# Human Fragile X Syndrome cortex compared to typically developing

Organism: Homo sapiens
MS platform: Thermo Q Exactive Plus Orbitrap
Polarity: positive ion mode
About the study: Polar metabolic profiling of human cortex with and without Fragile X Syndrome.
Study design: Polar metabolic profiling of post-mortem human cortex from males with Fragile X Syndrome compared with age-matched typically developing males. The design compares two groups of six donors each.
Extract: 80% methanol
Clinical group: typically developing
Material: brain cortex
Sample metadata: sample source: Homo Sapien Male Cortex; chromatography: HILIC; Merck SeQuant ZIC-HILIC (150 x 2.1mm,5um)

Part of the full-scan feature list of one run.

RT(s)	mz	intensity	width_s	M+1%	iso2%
122	232.137	5.3e5	6	-	-
122	209.138	4.9e5	7	-	-
122	408.195	4.6e5	7	-	-
122	121.029	4.3e5	9	-	-
122	450.269	4.0e5	6	-	-
122	218.085	3.6e5	7	-	-
122	415.232	3.3e5	7	-	-
122	230.175	3.1e5	6	-	-
122	89.060	2.8e5	56	-	-
122	948.329	2.7e5	9	-	-
122	606.348	2.6e5	6	-	-
122	312.126	2.4e5	6	-	-
122	191.107	2.4e5	20	-	-
122	229.191	2.2e5	6	-	-
122	73.026	2.2e5	6	-	-
122	199.097	2.1e5	22	-	-
122	187.144	2.1e5	14	-	-
122	318.181	1.8e5	9	-	-
122	151.039	1.6e5	7	-	-
122	153.127	1.6e5	22	-	-
122	756.636	1.6e5	15	-	-
122	309.206	1.6e5	19	-	-
122	132.012	1.5e5	16	-	-
122	197.044	1.4e5	6	-	-
122	126.055	1.3e5	12	-	-
122	172.133	1.3e5	22	-	-
122	583.198	1.3e5	6	-	-
122	414.332	1.3e5	10	-	-
122	170.154	1.3e5	6	-	-
122	287.141	1.2e5	6	-	-
122	293.211	9.7e4	23	-	-
122	327.216	9.1e4	10	-	-
122	168.102	7.6e4	13	-	-
122	542.391	7.5e4	15	-	-
124	486.292	6.1e5	9	29	-
124	525.255	5.1e5	6	-	-
124	245.138	5.0e5	17	-	-
124	316.158	4.7e5	6	-	-
124	192.102	4.6e5	6	-	-
124	548.291	4.4e5	6	-	-
124	186.112	4.4e5	23	-	-
124	220.060	3.8e5	7	-	-
124	385.207	3.8e5	6	-	-
124	261.126	3.7e5	7	-	-
124	249.127	3.5e5	19	-	-
124	133.086	2.8e5	10	-	-
124	266.139	2.7e5	6	-	-
124	557.329	2.4e5	7	-	-
124	218.139	2.4e5	9	-	-
124	166.086	2.3e5	26	-	-
124	341.093	1.6e5	6	-	-
124	192.159	1.6e5	10	-	-
124	564.285	1.5e5	6	-	-
124	184.133	1.2e5	17	-	-
124	361.125	1.2e5	6	-	-
124	177.112	1.2e5	16	-	-
125	185.128	7.9e5	20	-	-
125	314.181	7.3e5	7	14	-
125	504.265	5.8e5	7	-	-
125	297.154	5.3e5	9	-	-
125	201.160	2.2e5	20	-	-
125	690.845	2.0e5	12	-	-
125	295.165	1.8e5	22	-	-
125	609.360	1.5e5	10	-	-
125	737.419	1.4e5	10	-	-
125	722.245	1.3e5	12	-	-
125	228.123	1.2e5	12	-	-
127	126.091	2.3e5	28	-	-
127	756.590	2.0e5	12	-	-
127	125.107	1.7e5	22	-	-
127	794.269	1.4e5	9	-	-
127	882.465	1.2e5	13	-	-
127	158.082	1.2e5	16	-	-
128	460.238	4.9e5	15	20	-
128	690.801	1.2e5	10	-	-
128	206.154	9.5e4	29	-	-
128	756.351	8.6e4	7	-	-
129	186.058	3.7e5	19	-	-
129	184.060	1.5e5	17	-	-
129	756.399	1.4e5	10	-	-
129	260.186	1.4e5	20	-	-
129	690.712	1.3e5	12	-	-
129	165.112	7.0e4	12	-	-
129	140.107	5.8e4	17	-	-
131	722.291	2.1e5	15	-	-
131	722.200	1.6e5	6	-	-
131	308.091	1.4e5	48	-	-
131	290.142	9.5e4	20	-	-
131	213.094	7.7e4	45	-	-
132	132.102	1.4e5	42	-	-
132	794.219	1.3e5	9	-	-
132	778.445	7.9e4	20	-	-
132	237.123	7.2e4	36	-	-
132	149.060	6.7e4	9	-	-
132	300.191	5.9e4	17	-	-
132	180.102	5.6e4	42	-	-
132	260.660	4.6e4	6	-	-
134	105.074	6.7e4	15	-	-
135	214.091	7.0e5	55	-	-
135	222.079	2.1e5	20	-	-
135	212.084	1.0e5	16	-	-
135	815.695	8.9e4	23	-	-
135	759.634	7.5e4	14	-	-
135	178.107	6.1e4	19	-	-
135	235.111	6.0e4	19	-	-
137	219.080	2.6e5	20	-	-
137	182.081	2.6e5	16	-	-
137	190.053	2.4e5	26	-	-
137	530.529	2.0e5	7	-	-
137	149.074	1.8e5	17	-	-
137	389.726	1.5e5	32	-	-
137	128.107	1.1e5	46	-	-
137	154.086	1.1e5	52	-	-
137	900.432	9.3e4	10	-	-
137	330.202	5.9e4	40	-	-
138	185.111	7.5e5	19	-	-
138	103.956	6.4e5	7	-	-
138	172.112	3.4e5	9	-	-
138	558.560	3.1e5	9	37	-
138	105.954	2.9e5	9	-	-
138	232.190	2.9e5	77	-	-
138	265.118	2.5e5	66	-	-
138	168.069	2.5e5	7	-	-
138	216.157	2.4e5	10	-	-
138	278.038	1.9e5	13	-	-
138	212.091	1.8e5	12	-	-
138	133.076	1.8e5	9	-	-
138	142.086	1.5e5	27	-	-
138	146.063	1.4e5	7	-	-
138	182.190	1.4e5	51	-	-
138	217.154	1.2e5	26	-	-
138	280.096	1.2e5	6	-	-
138	213.160	1.1e5	119	-	-
138	284.295	1.1e5	12	-	-
138	256.263	1.1e5	17	-	-
138	174.076	9.9e4	26	-	-
138	159.075	8.6e4	13	-	-
138	919.992	7.2e4	20	-	-
138	202.107	5.7e4	16	-	-
140	190.107	3.7e5	140	-	-
140	174.112	8.5e4	52	-	-
140	827.697	5.6e4	23	-	-
141	83.061	7.4e5	7	-	-
141	138.091	7.1e5	30	9	-
141	204.069	2.2e5	43	-	-
141	145.032	1.7e5	20	-	-
141	704.577	5.6e4	16	-	-
142	153.067	6.0e5	7	-	-
142	152.091	2.7e5	7	-	-
142	144.102	1.9e5	42	-	-
142	163.062	1.1e5	45	-	-
142	919.490	8.8e4	42	-	-
142	219.174	6.8e4	39	-	-
142	164.054	6.0e4	35	-	-
142	175.131	5.2e4	36	-	-
144	383.217	7.5e4	48	-	-
145	159.100	4.7e5	6	-	-
145	172.112	4.1e5	7	-	-
145	152.061	2.5e5	16	-	-
145	149.075	2.0e5	9	-	-
145	88.078	6.8e4	9	-	-
145	417.376	6.6e4	46	-	-
145	110.056	6.1e4	13	-	-
147	134.060	5.8e5	19	-	-
147	105.954	5.2e5	9	-	-
147	109.052	3.0e5	20	-	-
147	137.071	1.0e5	20	-	-
147	227.085	9.2e4	14	-	-
147	110.064	7.3e4	12	-	-
147	139.050	5.9e4	27	-	-
148	146.063	2.6e5	14	-	-
148	92.050	1.8e5	19	-	-
148	82.066	1.1e5	23	-	-
148	136.076	6.2e4	39	-	-
150	136.022	4.6e5	406	-	-
150	93.058	1.0e5	16	-	-
150	106.065	5.6e4	19	-	-
150	303.134	5.4e4	12	-	-
150	216.123	4.9e4	16	-	-
151	152.079	5.0e5	17	-	-
151	152.052	4.2e5	16	-	-
151	184.081	2.3e5	147	-	-
151	152.083	2.1e5	13	-	-
151	124.076	1.5e5	40	-	-
151	152.009	1.5e5	20	-	-
151	270.154	1.2e5	19	-	-
151	267.170	1.1e5	43	-	-
151	178.035	9.0e4	82	-	-
151	935.012	5.3e4	14	-	-
151	111.057	4.9e4	16	-	-
151	135.064	4.8e4	16	-	-
151	217.107	4.3e4	16	-	-
153	152.056	2.2e5	20	-	-
153	237.196	1.1e5	52	-	-
153	316.284	9.2e4	114	-	-
153	204.087	9.2e4	30	-	-
153	409.271	8.3e4	9	-	-
153	155.078	7.7e4	13	-	-
153	159.075	7.2e4	7	-	-
153	198.055	6.3e4	13	-	-
